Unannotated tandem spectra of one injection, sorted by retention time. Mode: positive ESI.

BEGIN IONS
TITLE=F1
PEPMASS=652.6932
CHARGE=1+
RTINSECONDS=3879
635.8458 13
634.8115 100
633.9486 4
616.8177 6
368.4313 4
END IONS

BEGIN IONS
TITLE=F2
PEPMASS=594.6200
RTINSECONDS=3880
577.6690 8
576.7084 100
575.7530 3
566.7679 3
565.7126 7
564.7018 3
534.6203 4
356.4252 2
338.3878 2
328.3495 5
326.3939 3
323.3271 13
310.3412 6
309.3677 3
300.3415 3
295.2846 24
267.2429 22
239.2119 11
END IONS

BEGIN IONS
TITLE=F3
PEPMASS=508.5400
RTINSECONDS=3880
448.6624 73
240.2831 100
END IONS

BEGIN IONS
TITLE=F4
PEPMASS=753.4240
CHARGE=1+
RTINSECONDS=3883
736.4458 32
735.7521 12
735.0797 3
734.2480 2
697.6719 15
622.7946 3
390.3871 2
379.3988 100
361.3936 35
340.0072 20
END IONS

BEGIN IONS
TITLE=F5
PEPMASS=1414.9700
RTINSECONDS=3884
1400.3125 18
1220.2734 17
1185.4474 24
1163.5249 45
1056.8682 16
1050.9956 31
1049.7964 16
938.0981 20
879.8816 21
879.2435 19
873.8407 25
869.4277 100
853.9646 17
841.6121 15
840.5414 25
826.8846 35
604.4631 17
518.5402 31
END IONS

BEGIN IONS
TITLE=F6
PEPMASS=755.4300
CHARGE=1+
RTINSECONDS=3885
738.2847 100
737.0734 10
735.9940 4
697.6908 5
696.7450 4
624.9283 9
482.5268 4
393.3901 7
392.4422 13
380.4000 41
379.4667 62
365.3544 8
364.2380 8
363.4004 21
362.4224 11
341.9785 17
341.0630 14
340.1245 12
END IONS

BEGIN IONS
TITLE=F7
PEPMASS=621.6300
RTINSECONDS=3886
621.6342 100
604.6339 1
603.6298 2
588.8066 1
552.1414 1
539.0590 1
471.4293 1
355.3752 4
354.3712 3
336.3595 1
324.3312 2
285.3374 1
284.3317 1
266.2543 2
265.2512 3
264.9846 1
204.8371 1
125.1568 1
END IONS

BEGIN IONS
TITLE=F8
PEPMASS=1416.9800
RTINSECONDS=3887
1399.4182 43
1398.5146 30
1380.7993 23
1311.9235 20
1050.8934 20
894.8289 22
871.4784 18
870.5828 78
869.6400 80
852.6439 46
851.5697 53
844.5081 43
843.6715 100
842.8647 24
826.5237 24
825.6445 54
822.7822 20
754.9471 17
END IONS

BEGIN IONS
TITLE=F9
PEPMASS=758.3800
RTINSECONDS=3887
758.3810 26
429.0877 4
415.0355 6
395.3511 11
367.3199 6
364.2603 2
359.0275 7
355.0690 5
341.0160 2
299.0609 11
281.0505 5
239.0945 2
225.0425 2
221.0837 3
184.0728 100
149.0445 4
END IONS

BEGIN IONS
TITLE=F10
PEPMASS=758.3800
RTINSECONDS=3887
740.8403 47
739.8447 40
641.9161 7
640.7898 39
503.2048 100
429.1751 52
415.1049 7
395.4182 23
393.3472 8
392.3714 41
390.3550 8
367.4157 8
365.3617 7
364.3320 54
355.1186 17
341.0745 19
281.1360 99
184.0917 86
END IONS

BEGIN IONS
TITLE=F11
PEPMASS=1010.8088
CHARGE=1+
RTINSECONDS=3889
963.2922 5
956.9476 5
898.7449 4
625.8882 5
621.4307 5
605.5464 7
433.3023 7
308.2928 17
292.2994 7
282.2787 10
265.2122 4
264.2673 100
252.2675 16
184.0729 17
123.0365 4
END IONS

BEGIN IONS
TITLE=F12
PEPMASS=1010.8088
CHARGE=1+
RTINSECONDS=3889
994.0541 30
993.0166 64
979.0562 30
953.0923 17
898.9905 15
848.9276 19
770.7559 14
686.7833 85
670.8389 24
668.7517 100
641.9137 28
640.7659 27
605.6975 14
575.6189 13
450.3593 14
433.5222 17
406.3364 17
264.2975 38
END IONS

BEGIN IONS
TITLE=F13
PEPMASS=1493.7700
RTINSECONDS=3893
1476.3990 100
1448.2112 27
1382.3584 29
1381.5029 28
1273.2493 44
1193.9153 64
946.0654 53
932.0093 38
909.7557 40
893.7887 54
891.7628 62
869.1223 26
861.5968 27
843.9174 47
803.8020 28
761.2198 36
623.6601 50
546.6393 48
END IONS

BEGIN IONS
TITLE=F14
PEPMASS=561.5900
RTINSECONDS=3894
544.5984 5
543.6547 100
542.6444 11
525.6443 8
505.5595 6
477.5713 6
463.5358 4
449.5208 4
435.4939 7
421.4747 4
407.4574 6
393.4357 6
365.3896 4
351.4020 5
323.3809 5
309.3245 4
295.3023 4
165.1585 4
END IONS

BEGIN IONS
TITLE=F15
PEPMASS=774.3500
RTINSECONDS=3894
756.8251 50
755.7998 68
731.6431 8
727.9443 6
718.8057 9
717.7499 13
716.8132 6
714.7639 6
713.7618 9
699.8398 4
642.7976 12
633.6915 45
632.7878 37
365.3015 7
364.2613 8
339.3738 6
184.9315 7
184.0236 100
END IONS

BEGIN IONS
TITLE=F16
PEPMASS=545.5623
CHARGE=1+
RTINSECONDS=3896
528.6699 5
527.6361 100
526.7969 7
509.7062 3
489.5658 5
487.5898 9
433.5263 3
275.2376 3
233.2401 5
205.1632 3
191.1656 13
177.1320 3
167.1159 10
151.1274 3
149.1107 5
137.1120 4
123.0775 4
121.0668 3
END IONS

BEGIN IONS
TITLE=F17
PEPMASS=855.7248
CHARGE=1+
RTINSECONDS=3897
837.8824 32
836.9725 4
797.8573 3
796.7281 26
795.8191 4
743.7803 11
742.7737 20
741.8273 4
715.6130 3
714.7562 100
713.7893 7
700.7885 2
184.0338 63
END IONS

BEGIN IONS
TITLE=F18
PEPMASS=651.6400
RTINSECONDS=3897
635.6957 7
634.7078 15
634.6213 16
633.6372 100
632.6290 10
615.6265 8
368.3884 9
352.3932 7
340.3573 7
324.3621 10
303.3085 4
302.3052 5
285.2980 24
284.2947 32
267.2873 13
266.2841 18
109.1011 4
95.0855 5
END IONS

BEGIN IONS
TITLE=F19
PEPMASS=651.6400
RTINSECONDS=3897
634.7863 3
633.6783 65
632.8677 100
END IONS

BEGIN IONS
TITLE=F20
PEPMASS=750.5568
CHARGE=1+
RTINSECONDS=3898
733.7345 21
732.8254 100
731.8743 46
715.8640 12
714.7921 8
707.6241 69
706.7704 8
694.6965 19
693.7156 13
692.8625 12
663.4357 7
626.6764 15
609.7061 13
533.7087 12
412.3968 7
390.3232 43
361.3615 13
184.1244 13
END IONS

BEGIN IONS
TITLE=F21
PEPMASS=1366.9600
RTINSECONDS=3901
1350.3104 29
1349.2574 100
1348.6240 34
1306.5095 44
1293.4547 22
1254.3556 23
1209.2244 30
1164.1598 32
1130.8295 25
857.0919 23
846.6237 31
816.9606 25
803.6311 33
735.4767 23
718.2247 27
600.9384 35
532.3784 25
521.7510 28
END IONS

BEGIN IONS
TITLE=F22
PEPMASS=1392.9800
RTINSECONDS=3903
1375.6370 35
1374.5315 27
1302.6559 30
1138.5328 27
872.6527 47
871.5044 65
853.5913 100
846.6969 38
845.8423 26
844.6779 56
843.5861 31
828.5474 25
826.6411 93
818.6034 61
817.8751 49
800.7506 35
799.7913 52
576.5793 26
END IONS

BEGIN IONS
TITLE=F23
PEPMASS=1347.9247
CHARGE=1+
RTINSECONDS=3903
1331.2871 19
1330.4172 100
1311.1349 30
1284.1897 45
1270.1405 25
1247.6290 33
1144.9331 60
1143.0662 25
1106.0502 26
1035.0411 19
825.5702 74
823.6953 18
800.3911 24
773.5802 42
744.7839 23
575.6899 19
457.1979 34
422.3587 24
END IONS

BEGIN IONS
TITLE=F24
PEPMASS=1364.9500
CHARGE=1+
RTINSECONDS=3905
1347.6599 100
1329.8273 57
1219.2931 88
1121.0544 24
1077.6892 39
1041.8020 29
789.9398 38
778.9424 39
761.6462 5
752.6223 18
736.5388 18
735.6367 41
696.5779 16
676.0228 31
648.6744 12
END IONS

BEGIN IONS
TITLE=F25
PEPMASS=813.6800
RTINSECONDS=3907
795.8861 41
794.8940 4
757.6821 8
755.7648 3
753.9246 2
726.7214 3
672.7853 8
628.6652 4
606.6552 2
207.9242 4
184.7899 4
184.0374 100
END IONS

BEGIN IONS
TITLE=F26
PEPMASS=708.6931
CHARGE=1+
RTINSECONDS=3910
653.5031 30
597.4415 100
555.3943 3
541.3785 24
527.3630 10
513.3474 12
499.3322 10
485.3164 15
471.3004 14
457.2859 9
443.2692 11
429.2538 10
415.2386 4
401.2233 5
387.2064 2
END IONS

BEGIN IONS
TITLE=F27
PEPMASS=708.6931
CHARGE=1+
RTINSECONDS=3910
691.8199 6
690.7980 2
654.3276 6
653.6201 100
597.5734 11
555.5990 2
END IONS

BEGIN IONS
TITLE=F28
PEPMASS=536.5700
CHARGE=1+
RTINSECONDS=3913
536.5733 100
284.2947 1
270.3152 1
268.2993 2
END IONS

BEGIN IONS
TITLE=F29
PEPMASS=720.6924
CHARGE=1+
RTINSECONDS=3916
703.7423 48
702.7913 100
701.7847 30
687.8374 8
685.7845 22
684.7990 9
662.7581 28
660.8295 8
644.7859 20
633.7842 14
606.7515 9
579.6293 25
577.4520 11
535.6475 27
534.6239 20
451.3922 14
450.4269 11
184.0394 53
END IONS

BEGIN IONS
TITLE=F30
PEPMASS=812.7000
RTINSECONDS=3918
795.8992 5
794.8083 49
780.7432 12
763.8184 30
756.7965 27
753.9395 5
731.8416 29
725.6879 7
714.7749 4
671.7793 7
627.7470 11
605.6023 11
423.4416 34
418.3867 15
392.4664 4
390.3295 100
208.0019 6
184.1544 27
END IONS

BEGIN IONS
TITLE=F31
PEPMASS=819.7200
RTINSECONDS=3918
802.7970 3
801.8785 23
801.0901 6
763.7638 5
761.9149 2
759.7605 7
745.7695 2
707.6890 4
695.8352 2
678.8177 3
664.6619 3
634.6892 29
633.7919 4
186.0432 9
185.0444 29
184.0448 100
END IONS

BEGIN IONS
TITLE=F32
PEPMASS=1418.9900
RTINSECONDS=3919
1401.0745 8
1164.8242 12
1163.7720 8
1054.3290 8
873.6451 7
872.6555 78
871.6307 100
854.6360 70
853.6842 40
844.5076 79
843.5591 88
826.5983 62
825.6292 46
718.5508 10
576.6988 15
575.6440 17
548.4979 14
547.5270 22
END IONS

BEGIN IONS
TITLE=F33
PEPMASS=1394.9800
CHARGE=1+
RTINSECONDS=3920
1337.5817 28
1236.1227 21
849.7010 71
848.6086 48
847.6958 100
831.6123 22
822.6621 62
821.8107 85
820.7493 27
819.5938 27
804.6329 31
764.6373 26
574.5654 33
573.7495 29
548.7545 70
547.5424 41
546.5941 23
545.6917 21
END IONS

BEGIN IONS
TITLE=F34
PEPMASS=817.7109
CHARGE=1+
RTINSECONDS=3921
801.7479 3
800.8196 24
706.7971 2
677.7596 6
633.6586 27
632.7516 2
184.9982 17
184.0422 100
END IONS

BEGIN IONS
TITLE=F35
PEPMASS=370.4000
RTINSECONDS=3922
353.3868 3
329.1212 3
314.3634 17
301.1497 4
300.3397 100
296.3392 4
284.3442 3
283.3255 46
282.3477 52
268.3228 2
244.2699 22
216.2386 6
195.0554 4
END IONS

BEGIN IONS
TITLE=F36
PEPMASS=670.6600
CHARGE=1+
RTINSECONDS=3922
652.6452 100
651.6854 26
634.6363 21
623.6526 16
484.4975 26
483.4959 48
456.4664 15
455.4640 33
353.3960 28
352.3922 15
325.3649 19
319.3022 18
301.2924 38
300.2888 30
283.2820 34
282.2785 29
265.2705 23
264.2681 19
END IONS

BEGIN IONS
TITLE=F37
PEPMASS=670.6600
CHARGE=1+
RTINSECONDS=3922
653.4261 4
652.7692 100
651.8591 63
634.7599 7
633.8698 3
623.8280 3
609.7719 2
484.5839 2
455.5481 4
301.3199 3
300.3170 2
END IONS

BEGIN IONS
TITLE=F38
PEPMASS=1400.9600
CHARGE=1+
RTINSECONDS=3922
1383.5372 46
1369.5879 25
1342.9247 17
1280.4017 23
853.6426 58
852.5721 41
851.8563 100
850.6914 24
826.7268 41
825.6024 21
824.6743 73
823.8464 51
822.5883 19
816.7025 17
578.7787 17
573.4736 18
551.6323 21
548.6619 21
END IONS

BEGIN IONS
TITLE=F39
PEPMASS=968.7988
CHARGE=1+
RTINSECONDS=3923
951.9890 4
950.9897 18
950.0177 8
910.9565 5
910.0892 3
908.9989 5
856.9656 6
856.0449 6
630.4527 9
605.8280 2
603.7386 6
575.6334 5
561.7264 3
394.4854 2
311.1748 4
310.3398 100
308.3208 3
282.3325 12
END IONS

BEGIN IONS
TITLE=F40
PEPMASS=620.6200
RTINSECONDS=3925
602.6172 11
592.6379 4
590.6129 4
355.3746 3
354.3726 4
340.3923 3
298.3096 3
284.2848 8
283.2819 22
282.2785 14
266.2746 35
265.2713 100
264.2680 69
254.2749 4
253.2714 11
252.2684 7
251.2557 3
250.2523 3
END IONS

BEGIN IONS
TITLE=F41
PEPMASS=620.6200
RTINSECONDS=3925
603.6910 4
602.7230 100
601.7741 17
600.7245 2
592.7750 6
590.7305 13
356.4181 2
355.4139 3
354.4178 3
284.3204 3
283.2823 5
282.2835 4
266.2812 16
265.3004 41
264.2748 29
END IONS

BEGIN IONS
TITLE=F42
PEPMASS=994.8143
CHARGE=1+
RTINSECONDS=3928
977.7711 18
976.9952 100
959.1517 21
936.9902 36
935.0483 25
882.9093 32
853.9377 25
754.7505 42
607.6012 21
605.7335 18
603.6733 22
601.6296 25
561.5853 38
434.4315 62
418.4644 18
417.4120 35
408.2928 20
310.3141 66
END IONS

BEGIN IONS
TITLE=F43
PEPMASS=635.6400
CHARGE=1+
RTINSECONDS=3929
525.4763 82
436.3120 74
418.8773 93
405.6738 69
366.3412 100
363.1394 81
341.3477 78
283.7398 94
230.8030 71
96.8728 68
96.1151 73
END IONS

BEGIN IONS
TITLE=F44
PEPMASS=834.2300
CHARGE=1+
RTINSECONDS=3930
417.0325 19
415.0334 16
361.0238 20
359.0276 28
357.0662 68
356.0688 47
355.0686 100
301.0577 24
300.0614 20
299.0605 61
285.0084 29
281.0500 33
239.0939 35
225.0420 31
221.0835 50
184.0727 15
167.0548 21
149.0444 50
END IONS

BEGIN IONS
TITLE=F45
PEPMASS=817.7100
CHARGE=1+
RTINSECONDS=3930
799.8398 16
676.8130 16
632.7164 16
185.1152 4
184.1299 100
END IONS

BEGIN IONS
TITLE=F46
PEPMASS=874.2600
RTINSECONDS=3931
856.9001 79
856.0370 73
841.7523 17
837.8333 15
818.7841 12
817.9269 29
817.0271 16
815.9482 14
813.8729 27
762.1140 16
741.8711 17
689.8156 86
688.8580 100
617.6847 26
580.8642 15
437.6577 12
185.2183 17
184.0939 31
END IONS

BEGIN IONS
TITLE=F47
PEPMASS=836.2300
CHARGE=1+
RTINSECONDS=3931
361.0252 30
359.0619 28
358.0665 35
357.0663 100
356.0690 53
355.0688 53
301.0581 47
300.0608 29
299.0608 48
287.0056 26
285.0085 26
283.0473 19
239.0942 30
225.0424 26
223.0802 23
221.0835 41
167.0548 20
149.0445 54
END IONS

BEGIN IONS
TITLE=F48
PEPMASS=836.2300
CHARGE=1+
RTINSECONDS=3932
819.1420 15
792.7384 21
779.8403 10
777.7585 9
776.7794 13
507.1812 10
506.1762 11
505.2146 15
431.1205 12
359.0734 34
358.0948 42
357.0959 100
356.0808 51
355.1003 55
283.0425 21
282.0451 12
281.0610 21
266.9968 8
END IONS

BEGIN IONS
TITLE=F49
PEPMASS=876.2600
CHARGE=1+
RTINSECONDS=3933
859.1334 90
857.8700 100
841.1908 17
833.4194 14
825.8248 16
820.8333 17
819.8906 22
817.8331 28
816.8805 41
815.7620 14
799.9448 16
735.8805 19
692.0286 21
690.7831 24
689.1902 14
606.7101 66
602.5746 35
601.6276 43
END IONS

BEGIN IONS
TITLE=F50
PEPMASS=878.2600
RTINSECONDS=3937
861.8737 8
860.9073 46
860.0349 48
850.0527 9
834.7229 10
819.7997 44
818.5905 100
801.8868 8
760.4318 8
736.9043 18
733.6945 7
695.3705 10
607.9407 7
595.6650 10
589.6808 7
577.6055 8
553.5085 7
507.5345 8
END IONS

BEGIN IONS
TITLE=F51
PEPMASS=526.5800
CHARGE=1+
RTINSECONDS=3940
526.5803 100
508.8268 3
507.8052 40
END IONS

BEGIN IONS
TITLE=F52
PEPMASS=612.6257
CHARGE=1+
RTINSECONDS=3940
595.6644 20
594.6848 100
593.8068 36
579.0049 12
577.7161 12
576.7785 8
559.7150 11
556.6301 12
547.7418 18
541.6626 10
524.6559 8
426.5019 8
357.0825 61
356.1869 31
355.0792 42
264.2954 47
191.0715 29
151.1430 7
END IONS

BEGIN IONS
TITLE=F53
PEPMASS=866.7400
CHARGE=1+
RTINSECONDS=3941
807.6472 15
718.7410 4
683.6589 26
683.5605 7
682.6401 6
681.5732 10
659.5945 21
525.5779 19
524.5749 12
497.5472 7
496.5443 7
264.2689 5
207.9973 74
184.0726 100
146.9814 23
123.1165 4
120.9662 8
97.1004 4
END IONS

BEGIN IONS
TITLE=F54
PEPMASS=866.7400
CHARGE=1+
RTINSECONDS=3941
848.8982 100
848.2125 10
810.8837 4
807.7933 69
806.8408 9
779.6232 10
754.8531 6
725.8142 13
711.6842 8
704.8563 5
686.7860 18
683.8092 5
681.6824 9
659.7508 6
525.6213 13
524.6385 23
497.7173 6
208.0011 5
END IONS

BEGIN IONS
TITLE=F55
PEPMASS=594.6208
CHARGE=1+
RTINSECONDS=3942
594.6141 42
576.6049 6
356.3892 3
328.3561 4
323.3298 48
300.3251 4
295.2987 93
267.2674 100
239.2363 65
109.1009 3
95.0853 3
END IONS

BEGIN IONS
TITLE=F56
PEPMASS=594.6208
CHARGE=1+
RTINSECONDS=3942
577.6900 18
576.6561 29
559.7323 3
536.6725 7
328.3787 19
323.3453 66
300.3417 11
296.1191 3
295.2939 100
272.2868 6
268.0652 3
267.2464 94
239.2136 45
END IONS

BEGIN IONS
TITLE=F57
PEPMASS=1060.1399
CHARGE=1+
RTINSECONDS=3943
963.0935 9
677.9031 7
600.4870 7
600.1479 7
600.0104 7
582.5049 7
536.5753 100
524.5753 91
481.8500 7
437.9566 8
431.3018 24
380.4420 9
251.2893 7
217.2134 6
193.8636 6
141.8740 6
117.0645 6
97.1019 6
END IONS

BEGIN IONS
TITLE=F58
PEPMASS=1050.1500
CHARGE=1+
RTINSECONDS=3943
526.5821 50
525.5787 100
524.5753 49
508.5708 3
507.5678 5
506.5648 3
297.3336 9
296.3302 11
269.3025 8
268.2991 12
END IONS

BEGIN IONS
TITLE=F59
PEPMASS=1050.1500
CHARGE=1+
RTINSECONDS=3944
526.6315 44
525.7096 100
524.8785 77
END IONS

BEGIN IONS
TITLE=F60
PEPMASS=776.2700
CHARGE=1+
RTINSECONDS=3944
301.0574 24
300.0613 13
299.0602 15
297.0999 10
283.0481 13
241.0907 23
240.0946 16
239.0943 35
227.0384 31
226.0425 17
225.0420 49
223.0803 36
222.0842 23
221.0836 54
184.0726 100
167.0547 17
151.0411 17
149.0444 45
END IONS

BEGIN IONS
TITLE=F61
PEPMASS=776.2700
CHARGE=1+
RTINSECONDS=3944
759.1246 100
757.8354 34
719.6940 50
717.8767 14
373.1873 24
372.1986 22
371.1906 73
370.1596 34
369.1673 27
297.1271 50
296.1294 29
295.1163 32
223.0631 49
222.0666 38
221.0767 45
209.0204 19
207.0120 15
184.1252 13
END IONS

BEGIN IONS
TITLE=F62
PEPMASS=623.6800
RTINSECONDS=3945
606.9507 10
605.7849 100
604.8153 19
357.4155 7
325.0129 6
324.3696 84
323.3787 84
300.3646 10
295.3307 4
269.0675 3
268.2849 25
267.3193 37
END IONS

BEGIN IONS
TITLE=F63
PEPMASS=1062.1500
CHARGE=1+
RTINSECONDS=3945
1044.0107 9
1030.1248 20
585.6439 5
552.7985 7
538.6688 96
537.7859 18
536.7430 9
526.7642 20
525.6576 47
524.6740 100
510.7335 6
506.7867 4
505.5307 5
477.7100 5
475.4177 4
459.3876 7
457.5244 4
300.3758 4
END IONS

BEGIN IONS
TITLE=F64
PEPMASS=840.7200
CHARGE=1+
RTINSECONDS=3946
786.0704 3
775.5342 4
739.3107 4
673.3538 3
657.6307 11
506.5603 3
494.2267 4
482.3628 3
451.4019 4
407.7975 3
313.1403 2
297.9384 3
234.0179 3
207.9967 8
184.0726 100
END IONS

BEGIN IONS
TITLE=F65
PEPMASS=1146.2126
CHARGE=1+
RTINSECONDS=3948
1094.4940 7
622.6467 100
608.5420 6
542.8168 8
531.9628 7
524.5762 46
394.3822 6
339.8783 7
325.2398 6
323.3279 20
267.2669 12
END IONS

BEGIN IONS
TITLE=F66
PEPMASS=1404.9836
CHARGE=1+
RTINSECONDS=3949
1387.4214 100
1345.6847 67
1331.8207 31
1221.6512 45
1203.0638 38
1169.2173 64
1103.1072 61
994.4116 54
870.7679 31
856.6224 57
853.8779 37
844.7820 51
830.6534 31
827.5164 40
818.7213 90
794.7855 46
627.5760 40
518.8401 39
END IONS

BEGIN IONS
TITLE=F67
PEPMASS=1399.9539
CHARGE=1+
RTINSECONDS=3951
1382.2565 8
878.7996 14
852.7538 15
851.6980 70
850.5779 76
849.5732 42
834.0415 7
825.6068 44
824.6310 100
823.7108 32
822.9076 12
779.7357 9
577.6454 26
576.6355 30
575.6802 26
551.7537 10
550.6928 31
549.6067 19
END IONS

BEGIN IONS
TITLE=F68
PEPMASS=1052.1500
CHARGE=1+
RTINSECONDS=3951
528.5878 16
527.5853 65
526.5822 100
525.5789 68
524.5753 17
297.3333 3
269.3026 2
END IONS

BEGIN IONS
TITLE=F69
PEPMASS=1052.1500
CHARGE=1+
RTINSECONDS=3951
528.6795 16
527.6697 67
526.6927 100
525.6898 64
524.6875 17
END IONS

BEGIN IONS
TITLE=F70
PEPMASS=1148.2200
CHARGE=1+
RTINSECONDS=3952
624.7546 100
623.7814 38
622.7505 15
525.6548 3
524.6403 11
END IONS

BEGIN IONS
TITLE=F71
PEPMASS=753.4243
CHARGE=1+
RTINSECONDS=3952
736.5352 32
735.7959 60
734.8553 25
709.7026 6
697.7062 88
696.7247 100
695.7672 18
622.7194 14
607.8296 26
606.7736 49
550.6794 6
524.6482 6
391.3635 18
390.3517 24
379.4283 87
364.3778 6
361.4433 33
340.0444 20
END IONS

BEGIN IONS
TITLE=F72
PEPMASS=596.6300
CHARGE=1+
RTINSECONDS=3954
579.7059 12
578.7397 29
577.6987 5
562.6900 3
561.6436 4
560.6705 14
368.4431 23
340.4022 100
328.4026 5
312.3540 15
300.3282 18
295.3319 4
282.3049 4
272.2853 4
268.3110 6
267.2896 4
240.2723 3
201.1109 3
END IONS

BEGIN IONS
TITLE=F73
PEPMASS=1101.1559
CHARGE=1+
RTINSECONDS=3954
1084.0736 30
1083.1414 100
601.6506 19
577.8313 34
576.7092 43
541.5519 32
540.5049 77
527.6462 30
526.6697 21
525.7236 66
524.6067 58
501.5005 18
499.4130 42
498.5190 22
497.2921 19
473.4184 20
472.5457 31
471.3711 38
END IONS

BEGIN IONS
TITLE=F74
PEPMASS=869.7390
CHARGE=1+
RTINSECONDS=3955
853.1041 2
851.9071 48
851.0741 5
813.7576 3
810.8069 2
756.8286 2
728.8489 3
684.7012 7
613.6851 3
339.9963 3
184.8750 4
184.0379 100
END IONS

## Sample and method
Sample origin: Homo sapiens
MS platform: LTQ Orbitrap Velos
Treatment: mock infection
Method: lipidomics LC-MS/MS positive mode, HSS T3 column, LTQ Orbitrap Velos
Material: primary human airway epithelial cells
Time: 0 h
Title: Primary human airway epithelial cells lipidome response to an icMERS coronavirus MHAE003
